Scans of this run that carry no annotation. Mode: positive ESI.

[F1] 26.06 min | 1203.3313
266.8762; 206 | 281.1172; 575 | 282.0430; 214 | 325.1312; 271 | 326.9367; 167 | 341.0718; 570 | 341.9698; 192 | 343.0497; 219 | 355.1050; 878 | 356.0814; 354 | 414.9980; 186 | 429.0593; 938 | 430.1644; 799 | 431.0685; 432 | 503.1484; 523 | 504.1849; 249 | 505.1663; 255 | 652.8922; 236 | 678.4844; 160 | 1170.8461; 184 | 1186.0977; 999 | 1187.2035; 650

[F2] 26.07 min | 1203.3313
267.0256; 125 | 281.0249; 560 | 282.0923; 210 | 325.0001; 73 | 340.9971; 385 | 341.9743; 111 | 355.1168; 527 | 356.0908; 254 | 358.8343; 68 | 415.1075; 113 | 429.1287; 999 | 430.1771; 400 | 503.2078; 367 | 504.1901; 296 | 651.9349; 139 | 787.2795; 55 | 837.2458; 69 | 1157.1117; 59 | 1169.7970; 60 | 1185.0792; 476 | 1186.1431; 433 | 1186.8219; 61

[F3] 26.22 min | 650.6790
295.2894; 707 | 323.3166; 999 | 328.3238; 135 | 351.3419; 86 | 356.3880; 155 | 618.6190; 98 | 632.6978; 103 | 650.6746; 281

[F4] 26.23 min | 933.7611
631.5739; 46 | 655.2695; 54 | 677.6634; 43 | 846.8262; 83 | 857.7549; 90 | 873.7200; 48 | 874.7727; 57 | 875.8836; 495 | 897.8078; 106 | 901.7927; 66 | 915.1155; 237 | 915.8810; 999 | 916.8862; 141

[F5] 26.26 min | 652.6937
295.2593; 142 | 296.2783; 171 | 297.3113; 41 | 298.3733; 56 | 323.3655; 188 | 324.3525; 254 | 325.3874; 53 | 328.3864; 71 | 356.3759; 76 | 396.3961; 332 | 410.4452; 296 | 424.4565; 344 | 438.4675; 209 | 634.7279; 999 | 635.8014; 102

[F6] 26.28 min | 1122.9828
626.5253; 25 | 665.7477; 29 | 786.1512; 26 | 840.9178; 31 | 844.6689; 50 | 864.7661; 27 | 1006.9713; 25 | 1065.0032; 24 | 1078.1580; 40 | 1079.0580; 64 | 1086.9733; 107 | 1088.0508; 83 | 1105.0220; 576 | 1105.8472; 78 | 1122.9706; 999

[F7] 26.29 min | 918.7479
595.5549; 239 | 596.6084; 68 | 597.6299; 109 | 598.6047; 60 | 599.6068; 58 | 621.6072; 87 | 623.6246; 406 | 625.6321; 183 | 883.8699; 86 | 900.1030; 52 | 901.1526; 217 | 901.8311; 999

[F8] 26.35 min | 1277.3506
281.0402; 437 | 282.0676; 163 | 325.0688; 84 | 327.0237; 91 | 341.0320; 308 | 341.9967; 139 | 342.9835; 122 | 355.0952; 811 | 356.0921; 279 | 357.0396; 309 | 415.1005; 75 | 429.0771; 999 | 430.0679; 510 | 431.1139; 333 | 503.0906; 351 | 504.1011; 287 | 505.1332; 277 | 1216.3944; 100 | 1227.1310; 84 | 1242.0360; 134 | 1260.1976; 461 | 1261.0244; 240

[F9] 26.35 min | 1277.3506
264.9660; 66 | 266.9757; 89 | 280.9771; 457 | 281.9712; 198 | 340.9913; 305 | 342.0672; 83 | 354.9795; 999 | 356.0573; 266 | 369.1153; 66 | 415.2811; 85 | 429.0368; 868 | 430.0546; 475 | 503.1458; 540 | 504.1396; 503 | 725.1661; 64 | 922.7889; 54 | 1155.8976; 57 | 1223.4934; 60 | 1241.1300; 89 | 1244.0747; 94 | 1259.0013; 406 | 1260.1729; 414

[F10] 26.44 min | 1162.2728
580.6382; 483 | 581.6412; 999 | 582.6443; 494

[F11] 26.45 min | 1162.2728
580.7545; 486 | 581.7152; 999 | 582.6668; 459

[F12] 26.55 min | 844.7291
547.5755; 177 | 548.5709; 395 | 549.5460; 437 | 571.5912; 85 | 572.5592; 323 | 573.5540; 423 | 575.5719; 43 | 578.4678; 57 | 809.8756; 144 | 826.8474; 208 | 827.7872; 999

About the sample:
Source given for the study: soil microbial community
Acquired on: LTQ Orbitrap Velos Pro
Run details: treatment: rewetting with water to 19% gravimetric water; method: LC-MS/MS positive mode, reversed-phase lipidomics; time: 180 min after wet-up; material: arid grassland soil
Data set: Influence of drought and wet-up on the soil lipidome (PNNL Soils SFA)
